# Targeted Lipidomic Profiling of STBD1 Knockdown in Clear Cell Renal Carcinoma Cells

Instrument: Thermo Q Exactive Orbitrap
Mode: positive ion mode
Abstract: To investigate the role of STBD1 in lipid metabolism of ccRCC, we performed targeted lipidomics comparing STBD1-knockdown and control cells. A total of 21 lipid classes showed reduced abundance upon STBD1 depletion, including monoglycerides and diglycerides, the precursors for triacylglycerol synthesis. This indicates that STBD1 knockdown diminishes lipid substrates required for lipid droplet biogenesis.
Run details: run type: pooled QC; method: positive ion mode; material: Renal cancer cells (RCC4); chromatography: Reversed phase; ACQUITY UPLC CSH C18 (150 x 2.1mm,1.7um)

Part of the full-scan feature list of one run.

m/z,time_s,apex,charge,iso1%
1558.078,657,1.9e5,1,97
958.719,657,1.5e5,-,-
684.578,657,1.2e5,-,-
738.541,657,1.1e5,-,-
563.443,657,9.5e4,1,49
859.846,657,7.6e4,1,63
994.718,657,6.9e4,-,-
1070.877,657,6.0e4,-,-
722.529,657,5.4e4,-,-
767.579,657,5.4e4,-,-
817.553,657,5.1e4,-,-
806.567,657,4.9e4,-,-
703.575,657,4.4e4,-,-
274.092,657,4.4e4,-,-
437.435,657,4.1e4,-,-
1287.830,659,6.2e5,1,82
612.593,659,5.1e5,1,43
808.667,659,4.7e5,1,38
796.584,659,2.2e5,-,-
632.635,659,2.1e5,-,-
812.702,659,2.0e5,-,-
858.522,659,1.8e5,1,47
790.656,659,1.5e5,1,51
794.687,659,1.3e5,1,55
535.593,659,1.2e5,-,-
783.636,659,1.1e5,-,-
1309.812,659,1.1e5,1,59
1247.836,659,1.0e5,-,-
650.645,659,9.8e4,-,-
428.385,659,4.3e4,-,-
554.588,659,4.0e4,-,-
536.614,660,8.5e4,-,-
647.502,660,5.4e4,-,-
848.494,660,4.9e4,-,-
661.538,660,4.9e4,-,-
628.603,660,4.8e4,-,-
804.634,662,8.0e5,1,52
662.693,662,1.9e5,1,45
698.219,662,1.6e5,-,-
739.571,662,1.4e5,-,-
561.609,662,1.0e5,-,-
926.510,662,6.9e4,1,50
719.749,662,3.7e4,-,-
916.480,662,3.6e4,-,-
1146.328,664,2.2e5,1,109
623.645,664,1.8e5,1,52
642.516,664,1.4e5,-,-
821.655,664,1.0e5,1,63
733.729,664,6.9e4,-,-
734.732,664,5.8e4,-,-
580.603,664,5.2e4,-,-
626.515,665,6.3e5,1,34
1198.093,665,4.8e5,1,73
609.535,665,4.4e5,-,-
799.671,665,3.3e5,1,54
599.492,665,1.7e5,2,83
816.550,665,8.8e4,-,-
665.461,665,6.7e4,-,-
730.650,665,4.4e4,-,-
848.654,667,1.8e5,1,67
605.586,667,1.8e5,-,-
813.686,667,1.3e5,1,48
757.594,667,1.1e5,-,-
1197.798,667,9.7e4,1,71
299.258,667,8.4e4,-,-
679.531,667,7.8e4,-,-
698.593,667,7.0e4,-,-
346.333,667,6.1e4,-,-
1175.815,667,5.9e4,-,-
603.497,668,3.2e5,1,39
667.528,668,2.5e5,1,39
689.534,668,1.2e5,-,-
662.572,668,6.4e4,-,-
683.502,668,4.4e4,-,-
740.557,668,4.3e4,-,-
806.820,670,2.4e5,1,58
732.746,670,2.1e5,-,-
798.601,670,1.9e5,1,47
933.692,670,8.8e4,1,57
661.615,670,6.4e4,1,61
773.761,670,4.4e4,-,-
649.517,672,4.7e5,1,42
666.581,672,3.9e5,1,40
780.591,672,3.4e5,1,53
565.568,672,2.5e5,1,41
866.665,672,2.0e5,1,54
629.512,672,1.5e5,1,43
587.550,672,1.3e5,1,28
666.641,672,1.1e5,-,-
804.590,672,1.1e5,1,46
644.599,672,9.4e4,-,-
665.492,672,8.7e4,-,-
626.588,672,8.0e4,-,-
870.634,672,6.3e4,1,56
893.683,672,5.5e4,-,-
824.558,672,5.0e4,-,-
644.562,672,4.1e4,-,-
892.605,672,4.1e4,1,70
836.670,672,3.9e4,-,-
705.735,672,3.7e4,-,-
